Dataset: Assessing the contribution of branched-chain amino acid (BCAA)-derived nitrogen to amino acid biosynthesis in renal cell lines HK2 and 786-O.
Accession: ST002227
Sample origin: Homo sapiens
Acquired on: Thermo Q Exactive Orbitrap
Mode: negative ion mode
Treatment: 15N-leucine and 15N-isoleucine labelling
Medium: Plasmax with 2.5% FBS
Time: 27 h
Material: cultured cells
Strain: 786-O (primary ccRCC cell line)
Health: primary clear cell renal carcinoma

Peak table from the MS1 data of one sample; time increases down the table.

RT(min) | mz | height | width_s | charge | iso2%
7.02 | 132.886 | 1.5e5 | 6 | - | -
7.02 | 140.975 | 1.4e5 | 22 | - | -
7.02 | 87.972 | 7.2e4 | 22 | - | -
7.02 | 144.969 | 5.1e4 | 21 | - | -
7.02 | 271.146 | 4.7e4 | 14 | - | -
7.04 | 346.890 | 1.5e5 | 36 | - | -
7.04 | 96.960 | 1.5e5 | 10 | - | -
7.04 | 195.975 | 1.3e5 | 27 | - | -
7.04 | 193.978 | 1.1e5 | 20 | - | -
7.04 | 145.050 | 9.7e4 | 54 | - | -
7.04 | 110.899 | 8.3e4 | 26 | - | -
7.04 | 105.019 | 5.2e4 | 17 | - | -
7.06 | 183.081 | 3.0e5 | 27 | - | -
7.06 | 112.985 | 3.0e5 | 36 | - | -
7.06 | 96.979 | 9.3e4 | 13 | - | -
7.06 | 112.999 | 7.0e4 | 24 | - | -
7.06 | 286.879 | 6.3e4 | 22 | - | -
7.06 | 137.024 | 5.7e4 | 18 | - | -
7.06 | 303.979 | 4.7e4 | 21 | - | -
7.08 | 150.889 | 1.8e5 | 42 | - | -
7.08 | 112.023 | 1.3e5 | 5 | - | -
7.08 | 108.902 | 1.3e5 | 42 | - | -
7.08 | 102.019 | 8.8e4 | 24 | - | -
7.08 | 144.991 | 5.2e4 | 19 | - | -
7.11 | 117.019 | 5.2e5 | 14 | - | -
7.11 | 87.008 | 2.4e5 | 36 | - | -
7.11 | 99.925 | 2.1e5 | 72 | - | -
7.11 | 88.004 | 1.8e5 | 20 | - | -
7.11 | 142.050 | 1.5e5 | 32 | - | -
7.11 | 131.034 | 1.4e5 | 27 | - | -
7.13 | 135.029 | 8.0e5 | 8 | - | -
7.13 | 216.042 | 3.4e5 | 8 | - | -
7.13 | 232.050 | 3.0e5 | 10 | - | -
7.13 | 254.032 | 3.0e5 | 10 | - | -
7.13 | 129.055 | 2.7e5 | 65 | - | -
7.13 | 234.047 | 1.9e5 | 10 | - | -
7.13 | 256.029 | 1.8e5 | 10 | - | -
7.13 | 218.039 | 1.5e5 | 6 | - | -
7.13 | 132.886 | 1.5e5 | 5 | - | -
7.13 | 292.891 | 1.4e5 | 45 | - | -
